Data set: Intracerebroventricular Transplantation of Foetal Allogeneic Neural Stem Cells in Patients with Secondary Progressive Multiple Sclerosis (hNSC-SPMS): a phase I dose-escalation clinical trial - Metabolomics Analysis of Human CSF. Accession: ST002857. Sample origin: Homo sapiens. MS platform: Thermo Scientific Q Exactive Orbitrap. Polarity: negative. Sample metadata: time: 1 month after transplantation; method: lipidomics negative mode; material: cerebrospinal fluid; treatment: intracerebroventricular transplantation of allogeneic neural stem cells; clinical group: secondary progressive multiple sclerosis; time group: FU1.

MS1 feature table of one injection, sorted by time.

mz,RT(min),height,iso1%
207.0884,0.05,1.1e4,-
142.0401,0.05,9.4e3,-
226.1085,0.07,8.7e3,-
191.1185,0.07,8.1e3,-
174.8873,0.07,7.6e3,-
152.0456,0.07,7.4e3,-
196.8849,0.08,7.5e3,-
180.0660,0.08,6.9e3,-
148.0870,0.09,7.8e3,-
272.1410,0.10,7.5e3,-
372.0666,0.10,7.6e3,-
198.0880,0.11,8.0e3,-
187.8882,0.11,7.1e3,-
133.0508,0.12,7.8e3,-
279.1718,0.12,7.6e3,-
218.1044,0.12,7.1e3,-
146.0350,0.13,9.0e3,-
184.1167,0.13,8.4e3,-
596.1220,0.13,7.4e3,-
188.8840,0.13,7.4e3,-
276.1721,0.13,7.0e3,-
251.1152,0.14,8.0e3,-
197.1178,0.14,7.7e3,-
228.1142,0.15,8.7e3,-
408.8602,0.21,1.1e5,-
352.8986,0.21,9.2e4,-
374.9458,0.23,1.0e5,-
292.9429,0.23,9.0e4,-
308.7941,0.23,8.0e4,-
573.1095,0.25,9.9e4,-
450.9517,0.25,9.2e4,-
324.8534,0.25,9.2e4,-
644.5927,0.25,8.6e4,-
632.6425,0.27,1.1e5,-
370.9454,0.27,1.1e5,-
608.5984,0.27,1.1e5,-
736.6937,0.27,1.0e5,-
220.8710,0.27,1.0e5,-
570.6896,0.27,1.0e5,-
506.7144,0.27,1.0e5,-
554.7182,0.27,1.0e5,-
628.8914,0.27,9.9e4,-
716.7275,0.27,9.6e4,-
474.9964,0.27,8.9e4,-
508.7112,0.27,8.4e4,-
818.7797,0.27,8.2e4,-
332.8383,0.27,8.0e4,-
199.0375,0.27,7.8e4,-
770.6900,0.27,7.7e4,-
630.8876,0.29,1.1e5,-
412.8440,0.29,1.1e5,-
554.8036,0.29,1.0e5,-
682.8136,0.29,9.7e4,-
842.8248,0.29,7.4e4,-
432.9663,0.31,1.1e5,-
391.0720,0.31,1.0e5,-
161.0448,0.31,9.9e4,-
572.9287,0.31,9.6e4,-
518.9177,0.31,9.2e4,-
314.8102,0.31,9.2e4,-
282.8929,0.34,1.1e5,-
568.9784,0.34,1.1e5,-
648.9844,0.34,8.8e4,-
484.9210,0.36,8.7e4,-
758.9827,0.36,8.4e4,-
596.8900,0.36,8.3e4,-
678.8929,0.36,7.5e4,-
596.9733,0.36,7.1e4,-
358.9954,0.38,1.1e5,-
672.9717,0.38,1.1e5,-
680.9587,0.38,1.1e5,-
888.9917,0.38,1.0e5,-
320.9974,0.38,1.0e5,-
248.9970,0.38,1.0e5,-
576.9268,0.38,1.0e5,-
523.0017,0.38,9.7e4,-
730.9304,0.38,9.4e4,-
388.9591,0.38,9.1e4,-
598.9550,0.38,8.8e4,-
440.9984,0.38,8.2e4,-
820.9223,0.38,8.2e4,-
262.9295,0.38,7.9e4,-
442.9929,0.38,7.8e4,-
658.9297,0.38,7.4e4,-
348.8828,0.38,7.4e4,-
360.9902,0.38,7.0e4,-
844.9655,0.38,6.9e4,-
224.9337,0.38,6.7e4,-
620.9341,0.38,6.1e4,-
606.9169,0.38,5.8e4,-
764.9779,0.38,5.1e4,-
682.9743,0.40,9.6e4,-
426.9616,0.40,9.5e4,-
600.9714,0.40,9.5e4,-
276.9920,0.40,8.5e4,-
577.0112,0.40,7.0e4,-
762.9621,0.40,6.6e4,-
516.9520,0.40,5.8e4,-
434.9487,0.40,5.0e4,-
352.9458,0.40,4.1e4,-
518.9678,0.41,9.2e4,-
224.0317,0.41,8.8e4,-
436.9646,0.41,6.9e4,-
546.9626,0.41,6.1e4,-
204.9702,0.41,6.0e4,-
628.9662,0.41,5.7e4,-
173.1037,0.41,4.1e4,-
604.9211,0.41,3.8e4,-
192.1137,0.41,3.8e4,-
272.9583,0.41,3.7e4,-
162.0664,0.41,3.5e4,-
249.0233,0.41,3.1e4,-
522.9181,0.41,3.0e4,-
208.9208,0.41,2.6e4,-
150.0663,0.41,9.6e4,-
365.0319,0.41,7.8e4,-
140.0707,0.41,6.8e4,-
190.0979,0.41,6.6e4,-
167.0818,0.41,6.6e4,-
382.9565,0.41,5.8e4,-
354.9614,0.41,5.4e4,-
447.0352,0.41,5.4e4,-
248.1406,0.41,4.9e4,-
211.1085,0.41,4.8e4,-
202.0981,0.41,4.4e4,-
165.0660,0.41,4.4e4,-
792.9726,0.41,4.2e4,-
234.1247,0.41,4.1e4,-
204.1138,0.41,4.1e4,-
156.9900,0.41,4.0e4,-
191.0820,0.41,4.0e4,-
217.1092,0.41,3.8e4,-
191.0933,0.41,3.8e4,-
166.0977,0.41,3.7e4,-
262.9555,0.41,3.4e4,-
210.1244,0.41,3.3e4,-
166.9929,0.41,3.2e4,-
174.0665,0.41,3.0e4,-
226.0067,0.41,2.8e4,-
192.0773,0.41,2.5e4,-
236.1402,0.42,5.5e4,-
464.9595,0.42,4.2e4,-
194.0930,0.42,4.1e4,-
231.1250,0.42,2.4e4,-
242.1762,0.44,6.1e4,-
283.0289,0.44,1.0e5,-
145.0972,0.44,4.4e4,-
158.9382,0.44,2.7e4,-
287.1517,0.44,1.7e4,-
141.1910,0.45,2.2e4,-
278.1514,0.45,1.7e4,-
233.1044,0.45,1.5e4,-
245.1050,0.45,1.4e4,-
286.9342,0.46,1.7e4,-
160.0508,0.46,1.4e4,-
285.0265,0.47,1.5e4,-
180.8589,0.47,1.2e4,-
508.9853,0.48,1.0e4,-
299.0067,0.49,1.1e4,-
321.1200,0.50,2.1e4,-
156.0558,0.50,1.4e4,-
176.9801,0.50,1.3e4,-
157.0110,0.50,1.1e4,-
151.0604,0.50,1.0e4,-
243.1351,0.50,9.1e3,-
269.0133,0.51,2.7e4,-
276.1357,0.51,8.7e3,-
326.9265,0.52,3.9e4,-
178.0868,0.52,9.2e3,-
150.9879,0.52,5.4e4,-
328.9290,0.52,1.9e4,-
152.9672,0.52,1.7e4,-
170.0927,0.52,1.2e4,-
168.0365,0.52,1.1e4,-
256.1204,0.52,1.1e4,-
267.1354,0.52,1.1e4,-
258.1359,0.52,1.1e4,-
264.1720,0.52,1.0e4,-
142.0499,0.52,9.1e3,-
323.9267,0.53,2.5e4,-
310.9314,0.53,2.0e4,-
308.9305,0.53,1.4e4,-
173.0823,0.53,1.3e4,-
225.0618,0.54,7.3e4,-
209.0667,0.54,4.4e4,-
320.9274,0.54,2.4e4,-
325.9267,0.54,1.8e4,-
307.9318,0.54,1.3e4,-
304.9328,0.54,1.0e4,-
242.1398,0.54,9.6e3,-
247.0315,0.54,9.5e3,-
180.0660,0.54,8.6e3,-
243.0358,0.54,2.1e4,-
322.9257,0.54,1.5e4,-
227.0220,0.54,1.2e4,-
296.1619,0.54,8.8e3,-
134.0349,0.55,1.6e4,-
226.1196,0.55,1.5e4,-
309.9320,0.55,9.9e3,-
275.1149,0.55,9.2e3,-
262.9764,0.56,1.1e4,-
308.9165,0.56,1.1e4,-
305.0315,0.56,3.2e4,-
242.0379,0.56,2.5e4,-
163.0505,0.56,1.1e4,-
165.0854,0.56,7.7e3,-
158.0814,0.57,2.3e4,-
344.9797,0.57,1.2e4,-
176.0922,0.58,9.9e3,-
187.1334,0.58,8.6e3,-
263.1405,0.58,7.6e3,-
282.9954,0.58,1.1e4,-
198.0879,0.58,9.8e3,-
253.1197,0.58,7.4e3,-
204.9400,0.59,3.3e4,-
129.9747,0.59,1.1e4,-
241.1094,0.59,1.1e4,-
227.0936,0.59,1.0e4,-
238.8918,0.59,9.8e3,-
244.1093,0.59,8.7e3,-
235.9737,0.59,8.7e3,-
306.1827,0.59,8.4e3,-
206.9421,0.60,1.5e4,-
532.9467,0.60,9.8e3,-
182.1180,0.60,9.0e3,-
233.1546,0.60,8.3e3,-
198.0773,0.60,8.2e3,-
210.0882,0.60,7.5e3,-
301.0235,0.61,1.5e4,-
270.1360,0.61,1.0e4,-
136.0393,0.61,9.0e3,-
614.9500,0.61,8.9e3,-
291.1469,0.61,8.4e3,-
265.1673,0.61,1.1e4,-
189.0664,0.61,1.0e4,-
181.0612,0.61,8.4e3,-
199.0976,0.62,1.0e4,-
294.1826,0.62,9.6e3,-
173.0924,0.62,8.9e3,-
187.1082,0.62,8.7e3,-
221.1042,0.63,1.4e4,-
270.2524,0.63,9.1e3,-
283.1919,0.63,7.6e3,-
372.0662,0.63,9.2e3,-
180.0660,0.63,8.3e3,-
186.0775,0.63,8.0e3,-
398.9878,0.63,7.3e3,-
139.0503,0.64,1.5e4,-
466.1116,0.64,1.0e4,-
402.9243,0.64,9.9e3,-
200.0928,0.64,8.6e3,-
165.0773,0.64,8.4e3,-
201.9404,0.65,2.1e4,-
225.1858,0.65,1.3e4,-
208.0976,0.65,9.0e3,-
183.1384,0.65,8.1e3,-
499.0903,0.65,7.7e3,-
215.1287,0.65,6.5e3,-
162.0188,0.65,9.6e3,-
226.0287,0.65,7.6e3,-
288.1468,0.65,6.6e3,-
294.1464,0.66,1.1e4,-
194.0818,0.66,9.7e3,-
281.1510,0.66,8.9e3,-
268.9424,0.66,8.8e3,-
321.1198,0.66,8.6e3,-
218.0062,0.66,8.2e3,-
182.1010,0.66,6.5e3,-
189.1239,0.67,8.0e3,-
217.0981,0.68,8.8e3,-
302.1624,0.68,8.4e3,-
209.1041,0.68,8.3e3,-
198.0879,0.68,7.7e3,-
144.1020,0.68,7.6e3,-
198.1243,0.69,1.4e4,-
671.0998,0.69,1.0e4,-
268.1670,0.69,1.0e4,-
229.1444,0.69,9.4e3,-
212.0930,0.69,9.4e3,-
167.0706,0.69,8.7e3,-
244.1555,0.69,7.1e3,-
132.0556,0.69,3.0e4,-
159.0555,0.69,1.3e4,-
186.0667,0.69,8.8e3,-
272.1513,0.69,8.5e3,-
175.1332,0.69,8.0e3,-
176.0822,0.70,6.2e4,-
179.0819,0.70,4.0e4,-
127.0865,0.70,3.6e4,-
201.0776,0.70,1.3e4,-
146.0813,0.70,1.3e4,-
200.9397,0.70,1.2e4,-
382.0683,0.70,1.0e4,-
167.1182,0.70,9.9e3,-
210.0881,0.70,9.6e3,-
219.0885,0.70,9.3e3,-
130.0862,0.70,8.8e3,-
204.0260,0.70,7.9e3,-
291.1467,0.70,7.9e3,-
187.1082,0.70,7.3e3,-
178.0616,0.71,1.3e4,-
249.1247,0.71,1.0e4,-
191.1184,0.71,9.4e3,-
232.1201,0.71,8.9e3,-
621.0012,0.71,8.6e3,-
229.9966,0.72,7.9e3,-
158.8922,0.72,8.3e4,-
245.1508,0.72,9.8e3,-
161.0823,0.72,9.1e3,-
181.0612,0.72,7.5e3,-
200.0825,0.73,1.5e4,-
296.1619,0.73,1.2e4,-
623.0017,0.73,1.1e4,-
221.0930,0.73,9.2e3,-
279.1717,0.73,8.8e3,-
197.1542,0.73,8.5e3,-
218.0061,0.73,8.1e3,-
145.0511,0.74,1.6e4,-
169.0611,0.74,1.4e4,-
251.1515,0.74,1.2e4,-
305.1623,0.74,1.0e4,-
187.1333,0.74,8.7e3,-
229.1191,0.74,8.5e3,-
191.1014,0.74,8.0e3,-
197.1178,0.74,8.0e3,-
271.1667,0.74,7.3e3,-
290.1515,0.74,7.1e3,-
300.9534,0.74,1.1e4,-
262.1200,0.74,9.0e3,-
164.8947,0.75,9.3e4,-
264.9522,0.75,3.6e4,-
207.0883,0.75,9.6e3,-
239.2016,0.75,7.2e3,-
212.1037,0.76,2.5e4,-
292.1672,0.76,1.1e4,-
138.0743,0.76,8.6e3,-
218.1044,0.76,8.4e3,-
298.1775,0.76,7.4e3,-
144.0557,0.77,1.8e4,-
310.1777,0.77,9.9e3,-
134.0713,0.77,9.7e3,-
288.1469,0.77,9.5e3,-
372.0663,0.77,9.3e3,-
263.1404,0.77,9.0e3,-
299.1514,0.77,7.8e3,-
157.0512,0.78,1.9e4,-
524.1359,0.78,9.9e3,-
190.0617,0.78,8.6e3,-
228.1141,0.78,8.5e3,-
200.0929,0.78,8.1e3,-
216.0888,0.78,7.0e3,-
175.0618,0.79,1.6e4,-
208.0976,0.79,8.3e3,-
129.0909,0.79,6.8e3,-
238.1560,0.79,1.6e4,-
290.1515,0.79,8.6e3,-
272.1514,0.79,8.1e3,-
146.0350,0.79,7.9e3,-
161.8932,0.80,9.2e4,-
160.0871,0.80,1.1e4,-
142.0400,0.80,9.0e3,-
242.1045,0.80,7.9e3,-
201.1130,0.80,7.2e3,-
304.1671,0.80,7.0e3,-
168.1135,0.81,1.6e4,-
214.0983,0.81,1.5e4,-
230.0935,0.81,8.7e3,-
134.0600,0.81,6.7e3,-
426.0226,0.81,2.1e4,-
523.0810,0.81,9.1e3,-
215.1400,0.81,8.7e3,-
183.1384,0.81,8.0e3,-
237.0440,0.81,7.8e3,-
596.1019,0.82,7.4e3,-
133.0760,0.82,6.5e3,-
346.0562,0.83,1.1e4,-
222.0884,0.83,9.7e3,-
188.0925,0.83,8.2e3,-
211.1701,0.83,7.7e3,-
187.1082,0.83,7.7e3,-
155.0704,0.83,7.2e3,-
213.0777,0.83,6.5e3,-
194.8827,0.84,1.3e4,-
161.0823,0.84,8.3e3,-
191.1014,0.84,8.0e3,-
184.1167,0.84,7.8e3,-
244.1093,0.84,7.7e3,-
164.0821,0.85,8.5e4,-
125.0708,0.85,2.4e4,-
152.9672,0.85,1.3e4,-
212.1403,0.85,1.1e4,-
282.1463,0.85,1.0e4,-
198.0772,0.85,9.4e3,-
178.8877,0.85,9.2e3,-
207.0772,0.85,8.6e3,-
189.1239,0.85,7.7e3,-
337.2364,0.85,6.3e3,-
206.1294,0.86,1.4e4,-
255.1251,0.86,9.6e3,-
179.1183,0.86,8.9e3,-
